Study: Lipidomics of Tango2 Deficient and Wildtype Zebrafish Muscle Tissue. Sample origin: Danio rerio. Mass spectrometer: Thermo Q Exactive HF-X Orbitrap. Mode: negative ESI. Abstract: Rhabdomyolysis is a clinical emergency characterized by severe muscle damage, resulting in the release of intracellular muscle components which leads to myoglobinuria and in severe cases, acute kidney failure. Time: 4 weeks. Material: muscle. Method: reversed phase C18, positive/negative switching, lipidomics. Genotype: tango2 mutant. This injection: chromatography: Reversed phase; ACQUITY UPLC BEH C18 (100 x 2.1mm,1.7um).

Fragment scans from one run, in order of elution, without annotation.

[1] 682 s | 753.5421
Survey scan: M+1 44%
```text
60.9357 11.6
78.9580 34.6
96.9683 5.8
111.8580 4.3
152.9953 46.9
160.8418 14.8
161.0312 3.9
162.8384 15.0
241.2173 100.0
259.0688 3.9
288.2935 32.8
304.2368 8.8
345.1178 4.5
377.2126 18.5
395.2220 10.3
424.2836 5.1
453.2367 4.8
643.4553 5.2
666.5081 8.2
701.3751 9.0
```

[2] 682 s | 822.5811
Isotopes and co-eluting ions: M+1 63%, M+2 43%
```text
60.9343 15.1
60.9373 11.1
61.9873 9.7
70.0386 7.4
75.0151 7.2
152.9943 8.7
164.1521 7.9
236.7905 8.6
255.2330 54.1
269.2498 8.1
281.2488 100.0
283.2646 38.2
301.7095 18.0
309.2817 46.2
701.3234 14.4
```

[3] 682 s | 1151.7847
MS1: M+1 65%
```text
87.0079 42.6
116.0353 15.9
158.0456 27.1
185.8838 11.9
306.0840 100.0
560.0574 13.4
704.1530 18.0
704.2728 22.7
718.0335 13.6
1121.8474 14.5
1151.7687 16.4
```

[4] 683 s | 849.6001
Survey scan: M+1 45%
```text
60.9385 4.3
60.9417 6.4
61.9874 100.0
74.1093 2.4
107.9247 2.7
111.0649 2.5
176.9379 2.7
281.2506 4.2
359.2042 3.1
702.2641 3.1
```

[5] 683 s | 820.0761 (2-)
```text
140.0112 5.0
152.9948 2.5
168.0418 2.5
196.0373 3.4
229.1934 1.4
269.2460 3.0
281.2466 2.4
282.2509 1.8
283.2399 5.3
284.2438 5.3
301.7092 3.0
303.0158 1.6
311.2960 23.1
312.2997 16.3
313.3004 3.1
327.2334 16.6
328.1970 1.4
328.2372 13.0
329.2445 1.8
331.2635 1.9
340.6954 1.6
447.7903 1.9
508.3412 2.6
509.3407 4.5
702.0874 2.1
769.6221 2.1
820.0766 100.0
1403.8118 1.8
```

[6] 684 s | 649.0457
```text
160.8423 1.3
163.0371 1.5
213.0149 2.7
347.0108 2.0
387.0273 1.4
434.0276 1.6
435.0225 19.0
580.0519 2.7
629.0424 4.1
649.0460 100.0
```

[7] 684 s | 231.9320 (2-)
```text
60.9421 7.2
84.9378 23.8
85.9455 8.0
86.9532 3.8
98.9531 3.9
99.9249 94.2
100.9327 37.0
113.9403 11.2
115.9199 64.3
116.9277 49.8
127.8695 17.5
128.8769 3.3
128.9276 6.6
129.9357 43.8
141.9354 5.9
142.9436 35.0
143.9514 50.3
144.9228 27.8
147.9464 15.0
157.9310 14.7
158.9375 3.4
159.0428 4.7
160.0453 3.7
168.0705 2.9
175.9414 100.0
186.9340 51.5
187.9417 71.2
218.9235 8.1
```

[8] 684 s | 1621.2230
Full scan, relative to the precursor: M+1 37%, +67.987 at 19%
```text
114.3947 4.3
125.2832 4.1
130.9771 4.8
160.0477 4.7
250.1662 4.3
255.2309 5.3
262.5970 5.1
280.9263 4.5
281.2168 6.4
281.2491 100.0
282.2506 20.1
283.2648 48.7
284.2674 10.2
309.2788 7.2
633.1835 4.3
701.6083 6.0
772.5991 9.6
773.5966 14.2
```

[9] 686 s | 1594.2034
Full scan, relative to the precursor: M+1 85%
```text
199.1441 15.4
208.4654 14.6
255.2341 61.5
281.2487 100.0
283.2621 57.3
470.5081 13.3
702.0449 19.3
746.5724 28.1
819.9048 14.3
984.4966 16.2
1264.5190 14.7
```

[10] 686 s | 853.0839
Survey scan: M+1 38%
```text
60.9345 26.2
60.9375 33.1
61.9872 43.3
79.1109 17.6
136.9621 18.4
213.0145 29.7
403.3964 19.9
493.5441 17.9
525.0747 21.1
646.5987 23.0
701.8264 25.4
853.0931 100.0
```

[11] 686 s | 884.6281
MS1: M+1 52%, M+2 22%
```text
67.9240 9.7
95.8875 10.5
96.9591 88.7
97.0109 100.0
185.1692 9.6
281.2495 15.8
433.1832 9.3
702.8987 15.9
729.1516 9.4
```

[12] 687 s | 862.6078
```text
60.9369 100.0
206.9864 38.7
213.0145 53.3
301.7079 97.0
458.8330 40.6
515.8666 34.3
703.7023 61.9
766.9774 48.2
770.5391 36.6
814.2061 33.9
```

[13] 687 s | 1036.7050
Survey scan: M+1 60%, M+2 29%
```text
168.0426 19.8
191.9164 18.0
224.0711 19.3
283.2440 47.1
298.1667 17.8
327.2330 100.0
329.2509 18.6
441.3732 88.7
701.9833 18.0
702.1160 19.7
958.7415 21.4
```

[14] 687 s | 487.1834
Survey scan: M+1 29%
```text
73.0397 71.3
173.0585 9.5
259.1067 100.0
259.1346 6.9
379.3398 4.3
426.9960 3.6
446.9943 6.9
487.1843 63.7
```

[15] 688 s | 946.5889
```text
73.0186 22.1
100.9325 100.0
115.9199 93.3
121.9256 20.4
158.9756 48.6
204.9877 27.3
284.1265 26.1
291.3642 23.2
496.1996 29.5
506.0205 23.2
701.7784 29.7
933.2692 29.9
```

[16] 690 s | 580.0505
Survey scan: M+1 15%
```text
60.9364 2.3
240.8162 0.8
297.9696 0.7
367.0358 9.3
491.0508 1.7
503.8136 0.9
559.0334 1.7
560.0432 1.6
580.0505 100.0
```

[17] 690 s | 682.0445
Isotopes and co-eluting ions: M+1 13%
```text
60.9327 10.8
69.0336 8.4
83.0493 17.3
92.9950 5.4
109.8825 4.1
113.0231 5.2
143.0105 21.0
151.0267 5.3
213.0150 33.4
229.0090 8.7
302.7809 4.8
453.0338 100.0
650.0482 10.1
682.0412 51.9
```

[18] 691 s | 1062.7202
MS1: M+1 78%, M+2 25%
```text
74.9036 10.0
78.9582 20.3
168.0426 13.6
234.7702 10.4
283.2426 56.3
327.2350 100.0
431.4460 8.9
467.3913 75.1
528.6310 10.4
692.4639 12.2
701.6506 19.7
760.4665 9.5
875.7913 10.0
951.9443 13.3
1002.7003 12.0
```

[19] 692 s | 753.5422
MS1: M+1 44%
```text
60.9356 12.5
78.9579 27.2
152.9952 47.2
166.8341 5.2
231.9903 4.2
237.0969 4.2
241.2176 100.0
242.2235 6.0
288.2621 4.5
288.2935 32.4
354.2452 4.5
377.2112 22.7
395.2213 7.7
638.4722 4.8
666.5126 9.5
702.6365 7.6
```

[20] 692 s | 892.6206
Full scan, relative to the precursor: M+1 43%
```text
91.9998 19.5
96.9593 67.2
220.1770 21.2
614.4473 22.1
699.9152 22.1
703.6051 46.9
755.3992 24.3
892.6233 100.0
```

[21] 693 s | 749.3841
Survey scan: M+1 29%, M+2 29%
```text
60.9368 6.0
78.9581 7.4
152.9953 13.9
160.8421 8.8
162.8386 100.0
195.8782 2.3
196.1492 2.2
283.2637 28.1
284.2684 3.5
367.0935 3.4
437.2695 3.1
526.0203 2.9
702.1149 4.5
743.9877 3.0
749.3832 31.4
```

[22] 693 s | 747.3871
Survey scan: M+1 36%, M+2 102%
```text
60.9339 4.2
61.9874 6.5
78.9580 10.5
125.8721 2.7
152.9949 14.5
160.8416 100.0
199.0970 2.1
199.7866 2.2
255.2338 14.8
256.2371 6.0
281.2502 6.4
282.2522 4.5
283.2650 37.6
284.2690 4.5
311.2870 2.5
367.0909 9.0
414.1655 4.0
419.2573 3.1
425.2561 2.9
747.3876 26.6
```

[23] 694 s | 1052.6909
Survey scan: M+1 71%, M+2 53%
```text
78.9579 27.8
275.8445 14.9
283.2431 41.2
301.7090 39.1
327.2338 100.0
365.9590 16.9
431.6856 15.5
467.3893 65.2
704.3521 45.6
```

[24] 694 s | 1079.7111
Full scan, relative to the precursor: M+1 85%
```text
78.0080 65.1
78.9192 75.6
162.1132 63.9
230.9342 71.1
401.7140 61.8
462.2922 74.0
704.9133 100.0
705.0250 88.4
```

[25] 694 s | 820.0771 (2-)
```text
222.7314 1.3
249.0435 1.1
255.2308 5.1
269.2501 8.5
270.2484 1.3
281.2479 2.1
283.2635 7.4
301.7040 3.5
303.2304 4.8
311.2938 2.7
329.2456 4.2
337.3088 2.6
338.2671 1.2
357.2797 2.2
498.1174 1.3
702.3861 1.7
702.5015 2.1
760.5854 2.5
820.0767 100.0
1077.7406 1.5
```

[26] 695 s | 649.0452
```text
203.2317 1.4
213.0151 4.7
218.1318 1.3
280.2714 1.6
347.0128 3.1
367.0196 1.6
387.0263 1.9
435.0232 23.1
436.0287 2.2
521.0235 1.6
580.0553 2.3
629.0392 3.6
649.0462 100.0
```

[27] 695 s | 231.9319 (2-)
```text
60.9368 7.5
83.3624 4.1
84.9378 24.6
85.9455 9.2
99.9249 91.7
100.9326 36.8
101.9234 3.6
101.9403 5.6
113.9405 9.3
115.9199 62.1
116.9276 48.3
127.8697 24.7
128.9283 5.0
129.9358 33.9
141.9358 6.4
142.9436 33.4
143.9513 42.6
144.9227 24.4
147.9463 14.9
157.9308 13.9
159.0429 4.4
159.8594 7.8
160.0453 3.6
175.9415 100.0
186.9339 51.4
187.9418 59.0
197.6795 3.5
218.9241 13.2
```

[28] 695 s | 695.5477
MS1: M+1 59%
```text
60.9317 5.4
81.0336 19.0
83.0493 100.0
94.9287 4.0
117.0262 4.0
127.0393 11.8
145.0508 6.9
255.2341 17.3
526.0970 4.4
559.9151 4.6
```

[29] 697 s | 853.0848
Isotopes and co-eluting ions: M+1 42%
```text
60.9351 20.2
60.9381 34.6
69.9849 17.0
105.0900 17.0
142.1263 14.4
214.1903 15.0
433.1649 18.8
498.9084 16.5
650.1950 19.8
673.3512 20.2
702.0790 33.0
853.0880 100.0
```

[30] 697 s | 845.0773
```text
60.9337 92.6
61.9872 66.0
78.9581 82.2
88.1093 46.4
281.2483 74.1
283.2654 82.7
350.0566 41.5
394.1282 44.7
530.7242 48.7
561.5163 45.2
845.0780 100.0
```

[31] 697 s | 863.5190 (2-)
```text
60.9320 71.1
60.9350 78.1
155.1941 57.4
182.2180 58.1
193.0083 53.0
213.0146 100.0
397.8831 58.0
683.8326 57.3
702.1094 90.8
766.6863 70.9
```

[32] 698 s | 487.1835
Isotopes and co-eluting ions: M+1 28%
```text
60.9368 8.2
73.0398 74.0
85.0399 6.8
115.1020 3.3
164.9818 3.6
173.0586 6.7
259.1068 100.0
426.9911 4.7
466.0360 3.4
467.0011 3.8
487.1841 80.6
```

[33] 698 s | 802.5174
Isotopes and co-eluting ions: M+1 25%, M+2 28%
```text
60.9215 21.4
60.9246 11.7
78.9579 8.9
89.0239 14.1
132.9577 10.3
215.0674 77.5
215.0941 69.1
281.2491 100.0
283.2655 28.6
517.2544 10.4
547.3998 8.9
582.9468 11.2
756.2787 10.6
785.6201 10.0
```

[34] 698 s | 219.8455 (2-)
```text
129.8665 1.5
143.8985 0.9
158.8859 0.8
159.8937 1.7
160.8417 10.1
166.8654 0.6
175.9934 0.5
184.8766 1.3
201.8347 2.6
201.8801 0.8
202.8882 1.4
219.8456 100.0
```

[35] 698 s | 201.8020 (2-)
```text
141.8677 2.2
159.8934 22.6
164.8357 100.0
166.8328 30.8
201.8020 83.9
219.8456 2.7
```

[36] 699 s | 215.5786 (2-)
```text
60.9364 5.2
78.9178 2.2
100.0716 2.1
116.9952 2.5
122.4789 2.1
122.8932 2.6
125.8724 100.0
126.8803 7.4
127.8706 2.2
128.9953 4.5
133.3634 2.4
144.1134 2.2
153.1282 3.1
157.8627 27.5
159.0420 5.3
164.9945 2.4
166.9929 10.6
170.8707 5.2
182.8588 14.2
194.9873 20.1
195.0067 6.3
197.1178 2.6
```

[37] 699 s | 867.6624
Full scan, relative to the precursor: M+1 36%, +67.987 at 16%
```text
60.9339 13.1
60.9381 11.4
60.9415 11.5
60.9445 10.0
78.9581 100.0
157.1800 9.4
168.0434 75.0
235.0138 8.4
301.7028 28.4
312.0520 9.0
366.2436 10.5
724.4548 11.2
807.6371 27.9
809.7635 9.5
```

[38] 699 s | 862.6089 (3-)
```text
215.0142 10.8
215.0388 100.0
```

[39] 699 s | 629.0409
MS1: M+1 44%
```text
53.9491 1.4
60.9368 3.0
60.9401 2.5
89.9026 1.6
124.0117 1.8
162.8392 1.6
215.0080 8.3
215.0347 16.2
301.1885 1.7
501.0213 1.6
609.0182 2.7
629.0393 100.0
```

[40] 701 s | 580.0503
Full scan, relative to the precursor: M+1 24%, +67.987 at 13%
```text
60.9357 1.5
60.9389 0.8
61.9738 0.9
165.0291 0.7
181.2217 0.7
222.1858 0.9
367.0354 9.0
375.1723 0.8
540.0316 1.0
559.0339 2.1
560.0420 2.1
572.3259 0.8
580.0505 100.0
```

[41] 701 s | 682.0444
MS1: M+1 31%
```text
60.9371 6.4
60.9402 8.3
69.0336 5.4
71.9275 3.9
83.0494 7.8
143.0101 18.6
172.9796 4.1
213.0147 40.8
229.0112 4.6
239.0112 5.5
249.2668 3.9
263.7436 4.3
403.6929 3.9
453.0335 100.0
650.0532 7.6
682.0408 46.8
```

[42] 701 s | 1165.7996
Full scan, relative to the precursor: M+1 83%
```text
87.0079 53.8
96.0440 21.8
105.8631 19.2
116.0340 21.1
306.0841 100.0
314.1894 21.0
702.7533 30.1
839.6351 22.2
```

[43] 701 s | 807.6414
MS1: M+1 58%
```text
60.9335 12.2
78.9581 100.0
105.0610 4.6
168.0426 77.1
255.2338 7.1
301.7092 11.4
305.7057 4.7
702.6376 6.7
702.7542 7.6
807.6345 28.6
```

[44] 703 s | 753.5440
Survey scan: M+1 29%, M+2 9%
```text
60.9345 8.1
60.9378 11.2
62.0828 5.4
78.9581 33.5
152.9955 38.3
169.8092 5.0
241.2173 100.0
288.2927 37.1
377.2083 25.7
556.1259 5.6
614.7474 5.6
666.5067 9.5
701.4749 7.3
```

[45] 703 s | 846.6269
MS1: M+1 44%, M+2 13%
```text
60.9349 14.5
60.9380 21.4
78.9579 11.7
81.0124 9.5
141.9771 10.9
162.8396 10.7
267.2394 10.0
269.2502 22.0
281.2491 100.0
283.2643 15.6
295.2649 37.7
297.2812 31.8
309.2816 33.6
379.7892 10.1
443.3657 11.0
473.3486 9.9
517.0115 12.0
610.4591 10.5
701.1733 15.8
728.0366 10.8
```

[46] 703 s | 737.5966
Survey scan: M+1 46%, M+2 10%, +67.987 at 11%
```text
55.0845 3.2
57.0336 4.0
60.9352 6.7
60.9384 4.6
85.9542 2.9
97.0652 9.2
123.0802 3.8
125.0964 100.0
145.9048 3.5
169.0872 5.4
187.0981 20.3
243.1264 6.7
255.2334 53.0
261.1364 9.7
499.3671 10.9
616.6971 3.3
701.1971 5.2
```

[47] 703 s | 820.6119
```text
60.9316 16.3
60.9345 22.5
78.9577 12.9
98.0867 11.7
169.0894 15.6
197.0751 12.5
255.2330 100.0
269.2491 87.3
283.2654 44.0
297.2798 23.2
329.2512 15.7
701.4854 22.1
782.6720 12.6
```

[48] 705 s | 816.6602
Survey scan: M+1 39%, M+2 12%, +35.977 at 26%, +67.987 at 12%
```text
59.0128 78.7
60.9358 22.0
60.9389 10.7
71.0128 33.2
78.9580 53.3
89.0234 100.0
101.0235 24.4
113.0232 11.4
119.0341 27.6
168.0427 21.8
281.2511 12.4
396.3477 26.9
487.2273 10.7
651.7919 12.0
702.3989 20.3
754.3347 10.6
```

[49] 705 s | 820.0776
```text
60.9312 16.4
60.9342 33.0
87.9555 14.6
255.2343 100.0
269.2485 73.6
283.2654 45.8
297.2809 46.2
353.1486 17.2
702.5450 33.1
820.0743 93.8
```

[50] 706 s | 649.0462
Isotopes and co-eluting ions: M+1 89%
```text
55.0065 1.5
60.9351 2.8
60.9381 2.1
213.0146 1.9
285.9100 1.5
327.0037 2.0
347.0132 1.9
363.9096 1.4
367.0188 3.3
369.9825 1.5
387.0236 3.0
435.0234 21.2
501.0200 1.5
521.0131 1.3
580.0564 2.6
629.0361 3.3
649.0465 100.0
```

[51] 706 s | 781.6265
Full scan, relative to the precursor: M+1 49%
```text
60.9526 11.3
70.9179 10.3
78.9580 100.0
142.9871 10.8
168.0430 78.4
218.9933 52.7
254.1004 11.7
678.9009 13.2
704.3210 11.4
781.6168 34.7
```
